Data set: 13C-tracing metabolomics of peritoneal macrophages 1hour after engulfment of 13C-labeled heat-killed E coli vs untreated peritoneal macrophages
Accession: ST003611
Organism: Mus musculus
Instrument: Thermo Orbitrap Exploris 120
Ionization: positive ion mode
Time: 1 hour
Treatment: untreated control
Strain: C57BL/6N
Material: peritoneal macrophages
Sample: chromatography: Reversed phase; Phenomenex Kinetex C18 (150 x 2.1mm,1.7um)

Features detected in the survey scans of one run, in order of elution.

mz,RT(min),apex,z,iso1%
80.504,2.96,1.2e5,-,-
392.373,2.96,7.8e4,-,-
82.729,2.96,6.0e4,-,-
325.271,2.97,1.2e5,-,-
672.526,2.97,1.1e5,1,49
677.482,2.97,6.3e4,-,-
282.279,2.97,7.9e5,1,19
110.522,2.97,1.1e5,-,-
110.071,2.98,1.1e6,-,-
124.087,2.98,9.8e5,-,-
113.071,2.98,6.1e5,-,-
101.035,2.98,4.6e5,-,-
122.071,2.98,2.9e5,-,-
633.455,2.98,1.1e5,-,-
99.056,2.98,8.0e5,-,-
628.500,2.98,1.4e5,1,41
469.386,2.98,1.0e5,-,-
589.429,2.99,1.5e5,-,-
202.078,3.00,1.2e6,-,-
87.092,3.00,1.0e6,-,-
126.103,3.00,6.8e5,-,-
112.087,3.00,4.7e5,-,-
584.474,3.00,2.2e5,1,32
113.107,3.00,2.1e5,-,-
226.180,3.00,2.7e5,-,-
228.196,3.00,1.9e5,-,-
408.308,3.01,1.0e5,-,-
175.098,3.01,9.8e4,-,-
209.154,3.01,7.2e4,-,-
540.447,3.01,2.9e5,1,33
545.403,3.01,2.8e5,1,27
447.347,3.01,1.0e5,1,39
178.109,3.02,1.2e5,-,-
177.113,3.02,1.2e5,-,-
190.109,3.02,9.6e4,-,-
206.140,3.02,8.7e4,-,-
160.074,3.02,8.2e4,-,-
176.093,3.02,7.7e4,-,-
501.376,3.02,3.3e5,1,27
496.421,3.02,2.2e5,1,31
137.082,3.02,1.1e5,-,-
142.134,3.02,9.9e4,-,-
139.098,3.02,9.1e4,-,-
196.156,3.02,7.3e4,-,-
113.071,3.03,1.3e6,1,5
97.076,3.03,1.0e6,1,5
111.092,3.03,9.8e5,1,7
101.071,3.03,9.3e5,-,-
112.087,3.03,8.2e5,-,-
153.113,3.03,6.8e5,-,-
101.035,3.03,5.6e5,-,-
163.098,3.03,4.9e5,1,9
122.071,3.03,4.5e5,-,-
140.082,3.03,4.3e5,-,-
151.098,3.03,4.1e5,1,6
99.092,3.03,4.0e5,-,-
138.103,3.03,3.9e5,-,-
123.079,3.03,3.5e5,-,-
113.108,3.03,3.4e5,-,-
74.060,3.03,3.2e5,-,-
155.129,3.03,3.2e5,-,-
167.129,3.03,3.1e5,-,-
136.087,3.03,3.0e5,-,-
165.113,3.03,2.9e5,-,-
70.065,3.03,2.7e5,-,-
140.118,3.03,2.4e5,-,-
149.082,3.03,2.3e5,-,-
131.082,3.03,2.1e5,-,-
95.061,3.03,2.1e5,-,-
129.066,3.03,2.0e5,-,-
115.050,3.03,2.0e5,-,-
169.145,3.03,1.9e5,-,-
72.081,3.03,1.9e5,-,-
107.061,3.03,1.8e5,-,-
98.072,3.03,1.7e5,-,-
192.124,3.03,1.7e5,-,-
125.107,3.03,1.7e5,-,-
101.108,3.03,1.7e5,-,-
161.082,3.03,1.7e5,-,-
114.103,3.03,1.7e5,-,-
103.087,3.03,1.5e5,-,-
194.140,3.03,1.5e5,-,-
109.076,3.03,1.5e5,-,-
152.118,3.03,1.4e5,-,-
142.098,3.03,1.4e5,-,-
115.087,3.03,1.3e5,-,-
179.129,3.03,1.3e5,-,-
150.103,3.03,1.2e5,-,-
154.134,3.03,1.2e5,-,-
125.071,3.03,1.2e5,-,-
138.066,3.03,1.1e5,-,-
119.082,3.03,1.1e5,-,-
96.068,3.03,1.1e5,-,-
76.039,3.03,1.1e5,-,-
148.087,3.03,1.1e5,-,-
181.145,3.03,9.0e4,-,-
167.093,3.03,8.4e4,-,-
96.056,3.03,8.2e4,-,-
108.068,3.03,7.5e4,-,-
121.064,3.03,7.0e4,-,-
154.098,3.03,6.9e4,-,-
166.134,3.03,6.6e4,-,-
170.093,3.03,6.4e4,-,-
127.087,3.03,6.0e4,-,-
152.082,3.03,5.8e4,-,-
86.060,3.03,5.7e4,-,-
88.076,3.03,3.3e5,-,-
110.522,3.03,1.0e5,-,-
169.108,3.03,6.9e4,-,-
457.350,3.04,4.7e5,1,24
452.395,3.04,1.8e5,1,36
425.360,3.04,6.2e4,-,-
413.324,3.05,4.7e5,1,20
408.368,3.05,1.6e5,-,-
253.216,3.05,8.1e4,-,-
393.206,3.06,1.2e5,-,-
415.188,3.06,9.5e4,-,-
369.298,3.06,3.3e5,1,21
228.196,3.06,2.8e5,-,-
244.191,3.06,1.7e5,-,-
226.180,3.06,1.7e5,-,-
364.342,3.06,1.1e5,-,-
124.087,3.07,1.0e6,-,-
99.056,3.07,7.8e5,-,-
113.071,3.07,7.3e5,-,-
101.071,3.07,6.4e5,-,-
97.076,3.07,6.3e5,-,-
111.092,3.07,6.0e5,-,-
427.389,3.07,6.4e4,-,-
706.497,3.08,2.6e5,1,48
179.093,3.08,1.1e5,-,-
822.601,3.08,6.1e4,-,-
807.636,3.08,5.9e4,-,-
832.584,3.08,1.3e6,1,40
202.078,3.08,1.2e6,-,-
806.568,3.08,1.1e6,1,47
768.552,3.08,1.1e6,1,50
768.589,3.08,1.0e6,1,43
680.481,3.08,8.8e5,1,46
663.454,3.08,8.3e5,1,50
750.543,3.08,6.8e5,-,-
708.512,3.08,6.1e5,1,51
752.560,3.08,5.5e5,1,52
746.510,3.08,5.5e5,1,40
766.537,3.08,5.3e5,-,-
794.605,3.08,5.1e5,1,42
794.568,3.08,4.3e5,1,45
740.521,3.08,4.3e5,1,51
83.838,3.08,4.0e5,-,-
835.667,3.08,4.0e5,1,50
740.557,3.08,4.0e5,1,46
742.537,3.08,4.0e5,1,52
766.574,3.08,3.7e5,1,55
830.568,3.08,3.5e5,1,59
816.589,3.08,3.5e5,1,51
703.548,3.08,3.4e5,1,28
140.068,3.08,3.0e5,-,-
742.572,3.08,3.0e5,1,39
788.559,3.08,2.9e5,1,56
834.601,3.08,2.5e5,1,64
804.553,3.08,2.2e5,1,50
796.585,3.08,2.2e5,1,46
81.395,3.08,2.2e5,-,-
86.729,3.08,2.2e5,-,-
790.574,3.08,2.2e5,-,-
818.606,3.08,2.1e5,1,45
714.542,3.08,2.1e5,1,51
726.463,3.08,2.1e5,1,39
856.584,3.08,2.0e5,1,58
720.554,3.08,2.0e5,1,55
836.616,3.08,2.0e5,-,-
553.390,3.08,1.8e5,1,39
86.952,3.08,1.8e5,-,-
504.343,3.08,1.7e5,-,-
858.599,3.08,1.7e5,1,55
83.949,3.08,1.7e5,-,-
752.522,3.08,1.7e5,-,-
394.239,3.08,1.6e5,-,-
792.590,3.08,1.5e5,1,47
412.189,3.08,1.5e5,1,20
714.505,3.08,1.4e5,1,51
828.552,3.08,1.4e5,1,71
439.150,3.08,1.4e5,1,27
842.604,3.08,1.4e5,1,65
796.623,3.08,1.4e5,1,52
438.298,3.08,1.4e5,1,25
80.947,3.08,1.3e5,-,-
76.160,3.08,1.3e5,-,-
840.589,3.08,1.2e5,1,54
809.651,3.08,1.2e5,-,-
802.537,3.08,1.2e5,-,-
778.538,3.08,1.2e5,1,37
814.536,3.08,1.1e5,1,44
854.568,3.08,1.1e5,1,43
700.528,3.08,1.1e5,1,43
692.559,3.08,1.1e5,-,-
482.361,3.08,1.1e5,-,-
814.575,3.08,1.0e5,-,-
818.569,3.08,1.0e5,1,48
86.840,3.08,9.3e4,-,-
